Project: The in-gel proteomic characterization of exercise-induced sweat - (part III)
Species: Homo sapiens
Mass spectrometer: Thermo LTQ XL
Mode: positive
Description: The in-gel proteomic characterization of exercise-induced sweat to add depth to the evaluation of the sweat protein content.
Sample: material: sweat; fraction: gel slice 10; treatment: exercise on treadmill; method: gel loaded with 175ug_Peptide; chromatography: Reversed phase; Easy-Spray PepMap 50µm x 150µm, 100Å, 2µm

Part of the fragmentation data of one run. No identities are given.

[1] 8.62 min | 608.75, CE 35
471.85=16.89 472.73=34.84 475.69=10.78 493.94=35.82 494.91=20.39 511.36=7.09 512.84=23.63 513.85=24.88 514.73=37.04 527.93=10.36 552.16=9.30 562.94=7.58 563.87=7.55 565.01=13.20 576.03=6.91 577.87=7.35 580.81=7.53 589.99=78.03 590.83=100.00 591.75=35.64 592.95=8.05 608.71=27.20

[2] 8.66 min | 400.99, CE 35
265.09=2.20 286.93=15.30 300.76=2.63 302.93=4.40 306.19=2.88 307.08=4.76 320.87=4.74 357.00=3.02 380.96=3.09 382.28=12.60 382.94=42.26 384.02=15.75 384.95=100.00 385.98=26.98 400.93=3.34

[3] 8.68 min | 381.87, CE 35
164.98=16.96 245.97=5.53 250.86=10.93 268.84=13.98 283.84=6.72 284.95=100.00 287.84=25.22 289.07=9.00 302.97=30.59 311.04=4.89 320.84=5.95 338.26=7.70 338.99=6.05 340.79=5.03 353.90=4.88 354.91=6.05 362.15=9.94 364.02=65.53 365.04=82.91 365.98=14.73 367.20=6.05 381.81=5.27

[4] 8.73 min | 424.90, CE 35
158.93=100.00 200.52=2.11 280.90=3.14 286.82=3.25 310.17=11.31 310.86=40.19 326.96=4.87 330.73=24.58 344.30=5.33 345.30=4.35 348.90=2.12 354.10=2.89 378.42=5.29 380.04=4.82 380.90=5.28 383.31=2.81 389.49=4.12 396.86=3.51 405.12=4.84 406.19=22.49 407.08=36.35 407.87=23.29

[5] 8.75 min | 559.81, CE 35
158.86=15.11 385.03=9.35 423.60=52.15 424.89=60.50 432.27=9.83 445.97=46.41 446.86=46.68 449.06=11.11 454.97=8.96 462.48=16.76 463.85=21.75 466.05=52.83 466.97=66.41 516.90=15.72 517.89=10.88 519.57=31.64 532.33=22.27 537.66=13.00 541.98=75.93 542.83=100.00 543.72=31.52 559.92=15.36

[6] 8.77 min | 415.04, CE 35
299.75=2.42 300.84=33.59 316.90=4.83 321.02=4.18 326.97=100.00 334.73=2.87 342.70=2.75 344.22=2.70 344.97=5.97 370.91=5.89 396.84=24.38 397.93=8.49 398.97=2.23 415.22=2.75

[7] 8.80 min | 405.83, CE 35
269.28=5.84 284.92=11.47 291.11=22.30 292.01=60.69 306.80=35.96 309.80=33.72 311.15=17.33 311.97=66.94 325.18=17.58 326.02=7.11 333.41=5.68 347.89=5.33 361.15=16.55 362.17=12.34 364.93=13.42 377.62=5.87 386.26=6.08 386.92=43.58 387.84=100.00 388.95=40.67 390.00=10.83 405.90=19.95

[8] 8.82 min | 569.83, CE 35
303.94=14.22 401.46=18.55 412.99=18.99 431.00=18.16 433.93=9.58 434.79=22.90 455.94=54.93 456.88=58.74 474.27=15.92 476.18=23.22 477.00=82.08 504.36=13.34 526.80=20.73 530.14=15.95 539.96=10.47 543.06=21.81 547.51=11.60 551.49=33.20 552.29=76.03 552.98=90.87 553.79=100.00 569.60=16.56

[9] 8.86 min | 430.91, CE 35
158.93=73.63 165.05=3.43 211.13=2.04 294.90=26.68 316.06=4.37 316.93=28.39 318.93=3.96 334.19=3.32 336.84=100.00 341.06=24.43 342.05=43.31 343.09=17.44 359.15=6.01 359.93=3.04 360.64=2.73 385.93=2.62 387.03=3.72 411.10=2.03 412.23=16.65 412.95=32.67 413.87=8.60 430.76=4.64

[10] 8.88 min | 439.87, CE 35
158.97=43.48 196.42=2.38 303.96=2.52 305.11=8.44 325.83=4.47 327.00=9.60 342.52=4.69 345.46=2.87 347.00=7.77 352.02=2.21 355.34=2.48 360.62=2.21 366.00=2.08 395.90=6.67 399.81=9.79 412.02=2.33 413.10=2.87 420.10=2.53 421.93=46.24 422.86=50.73 423.87=100.00 439.64=9.21

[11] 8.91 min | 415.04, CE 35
279.09=2.92 300.82=20.04 320.82=10.38 327.03=100.00 343.10=2.17 344.28=4.03 344.96=2.76 352.75=2.52 369.92=2.93 371.16=2.08 381.74=2.34 396.81=35.47 397.77=5.79 398.98=3.90 414.90=2.51

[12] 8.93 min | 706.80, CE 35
272.34=10.49 434.99=17.27 536.37=12.87 544.04=14.75 555.06=11.71 569.85=35.08 570.84=15.14 574.92=34.67 582.11=13.85 589.81=12.71 591.99=52.64 592.88=100.00 611.95=10.71 612.88=64.26 621.88=11.63 636.46=10.57 657.68=13.46 661.05=26.78 676.82=17.33 687.92=55.22 689.01=62.94 690.08=25.07

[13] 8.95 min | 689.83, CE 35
366.02=8.18 510.72=9.69 554.07=10.13 555.01=34.30 573.19=17.25 576.61=68.80 577.68=24.44 593.51=8.17 594.30=8.72 595.49=20.54 596.63=51.61 612.92=9.13 614.71=20.64 644.90=11.61 646.35=19.64 646.96=9.16 656.14=10.74 658.90=10.77 670.74=11.66 672.14=82.86 673.01=100.00 673.88=15.31

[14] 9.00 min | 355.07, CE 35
267.00=100.00 284.95=14.55 336.90=5.63 339.15=3.93

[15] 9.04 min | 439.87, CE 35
159.03=100.00 253.24=4.60 304.90=6.71 307.10=2.45 325.67=14.47 327.02=10.14 344.86=2.35 346.26=7.92 346.90=12.45 361.08=5.21 368.76=2.97 377.78=2.55 395.27=3.14 396.14=9.16 397.02=8.80 399.20=2.86 400.05=6.04 421.06=10.62 421.92=48.19 423.05=98.14 423.97=86.23 439.85=17.24

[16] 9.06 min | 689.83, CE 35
396.65=17.59 475.19=15.28 529.04=14.75 544.13=17.32 553.94=31.15 554.96=100.00 558.12=14.60 576.33=80.03 577.10=80.47 596.23=66.89 596.91=89.26 604.59=17.22 627.21=22.20 631.37=13.73 646.47=23.99 647.44=26.83 656.90=17.04 659.25=28.17 672.05=56.88 672.77=77.93 674.00=17.42 689.92=34.38

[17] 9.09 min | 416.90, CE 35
169.11=4.99 280.89=3.99 301.23=2.67 302.39=5.03 303.03=23.67 313.94=2.87 320.69=2.72 323.09=8.33 327.01=22.75 328.12=87.01 329.07=50.73 340.74=2.80 345.08=7.23 369.94=2.22 373.19=2.21 387.07=3.98 388.23=4.40 398.21=19.86 398.98=50.63 399.93=100.00 401.10=5.64 417.01=14.59

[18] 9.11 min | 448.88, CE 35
158.96=8.22 165.03=7.95 271.03=5.48 280.88=16.64 294.85=5.05 314.25=6.12 334.18=13.54 334.87=31.37 339.82=7.71 352.82=5.08 354.95=26.25 376.57=7.56 383.33=6.29 389.15=9.25 402.61=5.14 403.87=6.14 404.97=6.29 419.96=10.71 428.33=6.37 430.03=14.11 430.94=100.00 431.92=9.69

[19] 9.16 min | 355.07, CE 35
266.96=100.00 284.96=12.33 336.81=6.16 339.14=4.64

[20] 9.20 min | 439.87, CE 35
159.05=89.01 207.95=3.29 219.00=4.56 263.88=3.30 280.86=3.02 281.90=3.59 312.34=3.57 326.97=11.04 327.96=4.32 343.84=4.21 346.07=7.68 346.92=23.10 360.85=9.11 368.13=4.20 378.91=4.46 397.01=6.82 399.94=6.05 410.25=5.54 421.87=90.72 423.00=100.00 424.02=98.44 439.65=34.18

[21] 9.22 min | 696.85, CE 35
487.96=2.01 535.12=2.54 560.32=18.77 561.06=100.00 581.96=6.79 582.92=11.43 599.31=2.42 600.40=3.78 602.96=5.46 678.38=7.51 679.07=9.69 680.06=2.66 696.93=2.31

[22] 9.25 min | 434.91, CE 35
298.98=8.40 319.59=7.05 321.04=14.81 327.25=3.36 338.96=4.22 340.06=14.10 340.99=63.43 347.24=3.59 358.74=6.74 362.93=9.31 372.78=5.18 374.72=4.06 387.23=4.00 389.17=8.28 390.18=5.71 394.19=7.50 406.98=6.45 407.97=3.40 414.82=4.70 415.97=15.42 416.87=100.00 417.99=4.85

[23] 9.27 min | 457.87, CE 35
158.94=100.00 279.09=5.52 321.06=12.41 322.10=7.64 343.10=7.59 344.05=15.47 353.03=3.93 361.69=10.56 362.88=19.71 363.93=20.73 381.53=6.14 385.93=5.94 396.18=5.83 413.61=10.64 416.89=7.53 427.13=4.34 429.64=14.86 437.97=6.03 439.20=5.46 439.89=64.31 440.93=21.13 457.61=5.97

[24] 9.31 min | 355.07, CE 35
267.06=100.00 284.96=11.63 337.00=7.06 338.25=2.15 339.07=4.33

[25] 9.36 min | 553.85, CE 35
158.81=49.22 271.02=6.73 287.00=7.78 386.69=6.19 414.29=7.08 416.93=26.90 417.86=8.66 433.73=10.56 439.01=28.27 440.12=32.47 457.83=9.95 459.17=17.66 459.87=11.03 479.79=6.09 481.89=6.46 507.95=9.56 509.07=11.55 514.84=10.27 533.35=9.66 534.84=39.40 535.87=100.00 553.56=24.68

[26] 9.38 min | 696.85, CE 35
559.61=2.65 560.97=100.00 581.45=2.11 582.94=16.22 602.68=7.56 636.54=2.13 678.63=8.81 679.54=2.13 696.96=4.57

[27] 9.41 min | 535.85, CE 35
399.13=3.42 400.02=2.22 421.87=100.00 439.14=6.81 439.76=25.85 440.90=3.29 442.05=2.63 472.71=2.51 516.90=10.61 518.00=12.77 519.01=13.37 520.19=3.52

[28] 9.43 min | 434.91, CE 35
298.97=10.28 320.02=14.49 321.04=27.66 336.26=8.78 337.32=11.29 338.88=6.67 340.88=77.20 346.19=7.65 359.03=11.66 362.75=7.59 372.36=5.77 390.43=6.22 391.10=8.01 393.17=6.44 394.12=8.83 397.45=5.87 402.42=5.78 408.84=5.32 416.17=42.85 416.94=100.00 417.87=37.21 434.88=18.33

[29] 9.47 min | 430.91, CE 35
158.94=100.00 293.99=5.25 295.00=19.75 316.78=19.08 334.14=2.04 334.79=2.79 336.89=49.27 341.08=12.83 342.03=39.99 343.07=25.24 354.61=2.31 358.50=2.26 359.59=6.29 386.67=4.50 389.92=2.69 411.81=11.60 412.88=29.86 430.77=3.03

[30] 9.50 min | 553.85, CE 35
158.99=72.80 294.94=12.95 365.18=18.76 417.10=21.95 418.37=11.88 438.17=38.50 439.04=39.67 439.97=86.52 458.03=12.81 458.74=24.76 459.70=44.04 465.82=25.15 476.14=12.22 493.01=25.73 506.10=14.84 509.98=20.13 518.15=19.63 522.19=25.29 533.10=14.73 534.81=87.45 535.86=100.00 537.02=16.09

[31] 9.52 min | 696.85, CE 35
560.84=100.00 582.18=5.70 582.95=8.80 602.82=7.21 651.41=2.15 678.20=9.24 679.08=7.08

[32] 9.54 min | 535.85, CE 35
399.10=3.54 420.88=5.79 421.88=100.00 438.79=2.34 439.83=34.94 442.03=2.26 473.19=3.24 491.95=2.49 516.97=8.44 518.02=25.22 519.08=16.21 520.01=2.71 535.84=4.06

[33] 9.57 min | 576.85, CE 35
221.14=14.62 355.21=16.42 436.07=17.32 439.89=29.00 440.93=50.73 444.69=16.83 461.90=64.60 463.02=49.00 481.99=37.89 482.87=17.60 485.03=10.89 489.07=12.83 497.03=11.00 498.43=12.01 500.69=16.52 530.96=26.46 532.87=17.75 541.00=14.11 543.85=14.53 558.07=100.00 559.01=93.60 559.95=22.41

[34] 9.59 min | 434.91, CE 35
298.87=3.70 315.05=2.89 319.84=6.98 320.98=9.38 333.97=3.29 340.95=48.54 344.25=4.47 355.91=2.87 358.82=4.15 368.53=3.54 373.13=6.29 389.92=5.78 391.30=7.02 391.96=3.10 392.95=3.51 403.01=3.40 406.22=4.14 414.61=10.21 415.92=21.14 416.91=100.00 418.00=13.81 434.80=6.93

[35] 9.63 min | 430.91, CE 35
158.97=100.00 294.79=18.97 315.93=4.59 316.97=23.29 330.24=2.27 334.15=2.92 334.87=4.39 336.31=12.52 337.02=68.07 340.36=3.05 341.15=15.04 342.14=50.29 343.11=27.12 359.26=4.34 386.08=2.75 387.04=4.96 388.27=2.75 411.32=4.28 412.27=7.57 412.98=31.08 414.11=3.00

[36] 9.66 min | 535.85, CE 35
398.95=7.31 420.74=3.71 421.93=100.00 439.79=24.34 441.03=2.28 441.97=5.70 475.15=2.20 516.79=5.92 517.75=18.96 518.73=6.92 520.02=5.53 521.06=4.15 535.70=4.28

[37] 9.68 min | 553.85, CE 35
159.12=25.05 343.85=4.53 374.08=5.99 390.02=5.49 392.16=4.85 408.19=4.46 410.34=6.75 417.58=16.35 438.95=27.12 440.00=44.78 454.99=5.16 456.07=5.00 458.97=21.77 459.99=16.80 460.97=4.50 465.69=6.06 481.18=7.43 492.84=6.41 509.76=23.73 534.79=77.78 535.79=100.00 536.81=23.18

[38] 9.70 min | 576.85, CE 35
220.99=6.06 310.87=12.65 377.26=8.23 441.06=12.73 443.08=7.56 461.97=58.45 462.81=34.84 464.04=10.05 466.87=7.53 480.08=12.43 482.01=7.39 482.90=49.76 504.00=7.78 507.03=7.56 513.38=7.03 514.24=17.29 523.16=8.75 535.74=9.98 558.20=52.69 558.85=100.00 559.82=27.12 576.96=12.83

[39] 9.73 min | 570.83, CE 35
300.83=20.41 334.90=9.75 385.13=8.77 436.79=81.15 457.97=39.28 459.05=100.00 475.88=11.94 476.81=15.28 477.79=15.66 479.04=41.85 481.72=7.70 500.27=9.94 508.94=8.18 527.95=11.18 528.93=9.03 530.19=13.62 531.44=11.44 532.05=13.70 553.90=57.52 554.86=81.98 555.80=33.25 570.62=11.54

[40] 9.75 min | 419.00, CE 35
304.88=11.55 324.14=2.88 324.86=14.36 325.75=2.33 330.03=9.64 347.50=2.63 375.01=3.55 400.95=100.00 401.72=2.01 403.02=24.96 418.62=3.86

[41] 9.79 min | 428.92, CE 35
158.94=100.00 294.94=29.30 316.26=8.07 317.05=24.83 334.69=5.54 336.79=43.90 341.06=23.56 342.05=51.81 343.03=32.01 359.08=3.46 359.84=6.57 386.86=4.38 411.93=9.19 412.84=32.84 413.95=4.96 414.81=2.42

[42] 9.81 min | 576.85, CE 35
311.02=14.22 409.34=10.11 413.79=9.86 416.31=11.98 439.35=17.65 440.47=72.41 441.17=70.46 443.78=10.47 462.09=26.49 462.91=38.01 480.53=10.84 482.41=67.77 483.16=68.65 491.20=16.50 515.09=15.39 533.21=13.24 534.65=11.90 557.35=11.44 558.05=100.00 558.96=86.96 560.05=47.88 576.73=14.99

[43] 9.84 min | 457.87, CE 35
159.01=100.00 310.99=6.45 321.20=9.62 322.13=23.63 343.80=49.51 362.99=14.29 363.97=17.91 370.88=15.94 378.07=9.41 394.84=5.65 398.14=5.76 412.52=12.37 413.22=8.53 414.45=16.99 415.45=6.63 424.01=6.07 438.85=29.22 439.81=97.22 441.12=20.58 442.92=6.79 447.86=7.84 457.77=12.48

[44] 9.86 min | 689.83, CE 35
432.80=9.05 508.27=8.93 530.20=6.56 554.12=72.31 555.12=23.63 575.85=29.66 576.80=71.19 587.39=7.18 594.91=6.30 595.89=20.86 596.98=79.20 600.57=9.25 606.07=6.56 627.16=6.96 627.85=10.88 640.97=8.34 645.07=19.38 648.78=19.47 672.01=47.17 672.95=100.00 673.76=14.90 689.62=18.75

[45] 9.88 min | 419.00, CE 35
304.97=12.54 319.26=2.22 324.97=21.12 327.93=2.65 329.19=5.96 330.14=7.65 331.18=2.29 342.80=3.61 357.16=2.06 374.93=4.16 400.98=100.00 402.06=10.11 403.13=24.35 419.06=2.75

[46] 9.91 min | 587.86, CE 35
401.69=2.92 406.07=3.78 444.10=4.26 450.61=4.72 451.86=9.88 453.03=21.62 462.01=7.18 473.16=9.81 474.08=14.92 475.03=45.43 476.63=6.57 491.60=3.75 492.56=3.38 494.68=29.83 495.93=3.56 500.33=4.18 544.47=20.34 553.80=2.83 570.29=39.75 570.90=100.00 571.87=25.59 588.03=12.56

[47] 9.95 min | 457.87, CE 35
159.02=62.40 287.02=4.47 297.93=7.87 320.84=10.39 321.80=10.13 343.28=24.55 344.04=24.65 362.01=9.53 363.06=11.68 364.08=9.19 385.99=11.30 386.86=5.40 395.98=7.12 413.87=11.55 416.97=5.71 425.78=9.32 429.79=6.30 431.17=4.09 439.89=100.00 440.93=26.05 443.31=5.86 457.76=8.03

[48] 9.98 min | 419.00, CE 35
304.91=16.65 324.94=26.73 327.84=4.24 328.96=8.92 330.06=7.97 342.83=2.29 374.91=3.69 391.07=2.42 399.24=3.72 400.97=100.00 401.83=12.98 402.96=34.72

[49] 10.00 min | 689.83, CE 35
370.94=9.50 464.33=8.91 528.26=12.21 532.04=7.84 532.97=9.22 554.13=32.50 555.25=29.22 563.98=7.40 571.81=12.62 575.90=83.94 576.94=42.70 580.67=16.20 588.66=7.56 593.57=8.84 595.93=40.36 596.88=88.96 627.82=13.45 631.60=22.02 633.63=9.92 646.69=13.48 672.28=92.72 673.05=100.00

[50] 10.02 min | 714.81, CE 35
401.66=16.91 578.06=57.96 578.95=54.25 599.79=41.26 600.84=100.00 603.13=13.00 619.84=14.49 621.01=25.88 629.92=22.40 637.40=12.93 650.95=13.24 665.02=27.98 668.71=28.59 670.21=17.80 673.40=15.62 678.55=16.16 682.78=72.71 686.85=13.77 693.77=29.08 696.02=23.67 696.73=59.77 697.66=40.55

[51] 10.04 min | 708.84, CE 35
414.97=14.70 432.16=6.74 533.84=6.73 572.73=32.98 573.77=43.80 592.90=8.11 594.99=100.00 595.97=78.86 603.86=24.87 613.17=9.48 613.85=10.19 615.03=42.26 616.00=35.57 624.00=10.38 636.93=12.18 650.88=10.36 655.09=10.71 664.90=9.05 668.61=8.90 691.21=25.88 691.92=87.55 692.94=15.70

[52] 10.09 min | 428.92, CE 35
158.86=100.00 294.25=2.58 295.05=18.09 316.95=27.10 334.23=2.48 336.25=4.49 336.96=28.17 341.06=15.88 342.13=37.62 343.13=21.51 358.04=2.77 359.01=2.69 360.18=2.41 386.82=2.67 412.12=7.40 412.92=14.69 413.73=3.30

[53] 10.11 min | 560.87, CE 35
159.07=20.74 317.04=5.14 411.07=5.34 424.26=18.16 425.06=38.84 429.20=8.96 445.91=6.79 446.72=57.13 465.59=8.33 466.87=51.95 475.91=11.08 484.49=13.16 498.74=5.14 514.13=5.62 515.65=8.56 517.24=7.94 524.29=5.57 532.90=6.90 541.91=26.73 542.78=100.00 543.69=23.05 560.62=17.36

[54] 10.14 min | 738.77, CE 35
498.19=22.60 512.24=46.78 549.84=19.52 585.22=22.50 601.98=81.69 602.85=83.11 606.70=37.35 623.73=57.67 624.82=94.58 632.69=18.44 635.85=21.89 642.62=28.52 644.85=18.23 672.59=29.71 674.83=27.93 676.03=17.29 706.33=25.68 713.04=21.30 718.93=18.05 719.78=30.81 720.72=85.25 721.58=100.00

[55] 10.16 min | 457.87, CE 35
158.97=100.00 164.84=6.63 236.99=5.99 321.06=11.15 343.00=6.14 344.06=16.17 362.99=8.02 364.08=13.90 373.14=5.16 381.67=5.12 383.89=4.55 397.05=9.48 399.20=8.47 413.03=5.64 414.10=5.75 415.17=8.33 437.24=10.78 437.86=5.61 439.73=46.07 440.73=24.48 443.20=8.70 457.90=5.16

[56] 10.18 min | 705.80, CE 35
346.01=7.40 375.25=7.64 444.36=5.77 462.39=5.36 467.66=5.70 560.88=5.38 570.04=18.30 570.96=12.48 588.27=12.54 591.69=10.22 592.67=100.00 593.52=8.06 610.93=20.15 612.52=23.11 613.14=6.33 620.53=6.52 660.70=12.35 665.91=6.70 670.84=10.60 687.98=18.16 688.77=41.87 689.67=25.59

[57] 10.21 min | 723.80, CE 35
430.85=6.01 433.94=4.03 440.83=3.56 572.15=6.34 586.71=14.93 587.90=19.78 595.76=8.07 601.35=7.62 609.14=29.61 609.89=100.00 618.02=4.79 626.26=4.02 626.91=5.93 628.85=8.09 629.76=8.84 650.95=3.78 661.76=3.37 670.58=6.96 678.98=6.71 704.94=11.21 705.77=19.49 706.82=19.85

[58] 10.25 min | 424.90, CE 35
158.91=100.00 288.86=3.88 310.01=2.44 310.98=4.00 330.85=8.67 349.46=2.47 352.08=2.98 362.82=2.70 395.02=3.20 405.21=2.58 405.88=7.57 406.83=21.61 407.61=2.74

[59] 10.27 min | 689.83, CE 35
349.24=19.38 419.33=13.10 492.73=11.00 496.10=18.55 553.97=32.08 555.00=99.80 575.92=65.23 576.91=69.73 578.31=13.83 594.93=13.28 596.92=41.06 614.64=34.33 617.99=14.39 628.67=11.09 632.99=11.43 637.71=13.99 649.23=17.63 654.84=38.35 660.65=57.37 672.22=100.00 673.03=63.09 673.85=23.67

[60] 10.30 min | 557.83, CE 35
299.67=5.10 421.24=49.63 422.02=63.96 438.65=11.59 439.67=50.83 443.10=54.74 443.86=100.00 456.53=5.04 461.88=8.30 463.03=25.88 463.94=18.37 482.82=5.33 514.17=5.47 528.15=5.20 530.30=8.46 533.55=4.26 537.09=4.35 538.81=44.85 539.84=90.19 540.95=7.67 552.24=6.85 557.81=9.74

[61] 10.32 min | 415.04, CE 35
278.91=2.10 300.95=12.83 301.71=2.51 321.03=6.49 322.09=3.41 326.92=100.00 339.08=2.29 344.15=2.95 344.80=7.49 394.78=3.93 396.85=28.20 397.94=6.90 399.05=4.33 414.94=2.30

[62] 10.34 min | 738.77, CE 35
456.74=5.86 508.21=5.80 525.22=6.04 528.29=6.89 554.38=8.33 560.34=9.11 579.99=13.75 594.97=7.99 601.71=21.73 602.84=14.51 606.87=12.82 623.81=27.47 624.89=77.25 641.15=8.62 641.85=7.17 642.93=25.54 644.86=21.37 691.71=12.25 697.90=10.67 720.03=55.13 720.92=100.00 722.06=15.69

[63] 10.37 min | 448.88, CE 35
159.07=12.16 269.83=10.19 281.06=24.17 312.97=10.94 330.47=8.66 334.85=57.47 339.60=9.44 352.90=21.55 353.96=10.83 354.85=50.20 360.09=11.50 372.79=19.03 387.40=9.67 390.09=11.79 399.98=8.68 416.82=11.85 417.76=15.37 429.91=16.63 430.95=100.00 431.88=20.52 432.95=11.75 449.03=24.00
